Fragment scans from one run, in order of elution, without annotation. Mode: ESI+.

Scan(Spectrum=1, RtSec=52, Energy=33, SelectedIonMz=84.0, peaks=[(83.9, 100)])

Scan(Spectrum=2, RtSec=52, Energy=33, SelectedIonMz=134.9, peaks=[(88.8, 100), (106.7, 40), (116.0, 9), (116.8, 13), (135.1, 16)])

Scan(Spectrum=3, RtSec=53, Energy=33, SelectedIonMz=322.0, peaks=[(278.0, 100)])

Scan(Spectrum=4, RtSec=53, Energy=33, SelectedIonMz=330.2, peaks=[(162.9, 3), (217.0, 2), (241.0, 5), (258.9, 34), (277.2, 7), (294.9, 100), (312.1, 3), (312.9, 11)])

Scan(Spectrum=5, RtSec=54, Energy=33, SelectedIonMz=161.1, peaks=[(130.0, 100), (130.9, 6), (131.9, 4), (133.0, 3), (142.9, 4), (143.9, 3), (161.0, 32)])

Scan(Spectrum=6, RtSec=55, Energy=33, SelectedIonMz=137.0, peaks=[(135.9, 100), (136.9, 9)])

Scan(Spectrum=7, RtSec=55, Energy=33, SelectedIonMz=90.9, peaks=[(72.0, 2), (73.0, 2), (90.9, 100)])

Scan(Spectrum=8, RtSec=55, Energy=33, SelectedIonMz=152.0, peaks=[(89.0, 3), (101.9, 3), (107.0, 6), (108.8, 8), (109.8, 5), (123.1, 77), (124.0, 6), (132.9, 16), (134.1, 14), (135.0, 100), (152.0, 65)])

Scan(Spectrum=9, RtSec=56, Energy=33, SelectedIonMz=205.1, peaks=[(83.9, 6), (149.0, 4), (169.2, 10), (170.0, 30), (184.2, 3), (186.1, 36), (187.1, 100), (188.1, 6), (197.2, 2)])

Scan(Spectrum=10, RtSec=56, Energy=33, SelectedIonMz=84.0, peaks=[(82.9, 3), (83.8, 100)])

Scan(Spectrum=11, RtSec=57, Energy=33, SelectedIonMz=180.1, peaks=[(106.0, 3), (123.1, 2), (130.0, 5), (132.1, 9), (133.1, 41), (134.0, 53), (135.0, 9), (144.0, 2), (144.9, 12), (148.0, 2), (151.1, 2), (161.0, 40), (162.2, 39), (163.0, 100), (180.1, 2)])

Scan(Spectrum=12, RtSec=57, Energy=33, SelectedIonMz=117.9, peaks=[(71.9, 100), (118.1, 37)])

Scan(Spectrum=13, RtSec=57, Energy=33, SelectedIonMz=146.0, peaks=[(59.9, 5), (85.9, 15), (86.9, 47), (103.8, 39), (111.0, 2), (127.1, 6), (127.9, 58), (128.9, 30), (129.9, 1), (146.0, 100)])

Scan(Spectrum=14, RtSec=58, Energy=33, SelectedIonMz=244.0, peaks=[(84.1, 2), (112.0, 100)])

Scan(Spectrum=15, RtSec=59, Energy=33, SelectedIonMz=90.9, peaks=[(61.8, 5), (72.0, 2), (72.9, 7), (73.9, 2), (90.9, 100)])

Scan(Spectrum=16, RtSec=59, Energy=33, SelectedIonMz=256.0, peaks=[(123.9, 100)])

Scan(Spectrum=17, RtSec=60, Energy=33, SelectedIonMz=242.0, peaks=[(163.1, 2), (224.5, 34), (225.1, 100)])

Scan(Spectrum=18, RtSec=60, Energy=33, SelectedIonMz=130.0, peaks=[(73.9, 1), (83.9, 1), (84.9, 12), (111.0, 1), (111.9, 5), (129.9, 100)])

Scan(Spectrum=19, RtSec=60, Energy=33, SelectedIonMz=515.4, peaks=[(258.2, 8), (284.1, 12), (285.2, 2), (297.4, 7), (298.3, 4), (310.2, 3), (341.2, 100), (342.3, 19), (432.4, 22), (433.3, 4), (458.3, 31), (459.4, 8), (469.4, 23), (470.5, 6), (472.3, 9), (484.3, 4), (497.4, 23), (498.5, 5)])

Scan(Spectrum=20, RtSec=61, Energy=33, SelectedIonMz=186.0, peaks=[(83.9, 100), (110.0, 7), (139.1, 5), (142.0, 47), (151.0, 3), (156.9, 3), (167.0, 16), (168.1, 24), (169.0, 26), (170.0, 5)])

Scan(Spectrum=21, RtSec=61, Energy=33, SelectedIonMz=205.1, peaks=[(149.0, 5), (169.2, 11), (169.9, 27), (186.2, 40), (187.1, 100), (188.1, 6)])

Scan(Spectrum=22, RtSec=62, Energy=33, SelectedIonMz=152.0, peaks=[(88.9, 4), (105.9, 2), (107.0, 7), (109.1, 6), (122.0, 9), (122.9, 100), (124.0, 22), (125.0, 3), (132.0, 3), (132.9, 24), (134.0, 22), (134.9, 46), (152.0, 20)])

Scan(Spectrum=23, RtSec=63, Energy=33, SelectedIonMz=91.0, peaks=[(73.0, 8), (73.9, 2), (90.9, 100)])

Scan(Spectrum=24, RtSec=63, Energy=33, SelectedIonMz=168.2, peaks=[(150.1, 100)])

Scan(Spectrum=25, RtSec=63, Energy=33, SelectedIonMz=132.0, peaks=[(69.0, 3), (86.9, 5), (112.9, 1), (114.0, 4), (132.0, 100)])

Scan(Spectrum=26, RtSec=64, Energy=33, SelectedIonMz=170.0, peaks=[(123.9, 100), (141.0, 5), (150.2, 3), (150.9, 30), (152.1, 5), (153.0, 31)])

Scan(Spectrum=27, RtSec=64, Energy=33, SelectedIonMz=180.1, peaks=[(123.0, 2), (131.9, 6), (132.9, 35), (134.0, 28), (134.9, 7), (144.9, 8), (147.0, 2), (148.0, 5), (151.1, 4), (161.1, 9), (161.9, 21), (162.9, 100)])

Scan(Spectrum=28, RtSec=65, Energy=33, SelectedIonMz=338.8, peaks=[(123.9, 8), (153.0, 6), (169.9, 100)])

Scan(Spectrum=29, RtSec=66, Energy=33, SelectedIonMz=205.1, peaks=[(149.0, 5), (169.0, 10), (169.9, 34), (186.2, 54), (187.2, 100), (188.1, 7)])

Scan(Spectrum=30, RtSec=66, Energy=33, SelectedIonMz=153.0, peaks=[(107.0, 30), (136.0, 100)])

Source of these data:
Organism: Nicotiana tabacum
Material: leaf
Strain: White Burley
Method: LC-MS positive ion mode, Thermo LTQ
Data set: M-CMV infected Nicotiana tabacum
Accession: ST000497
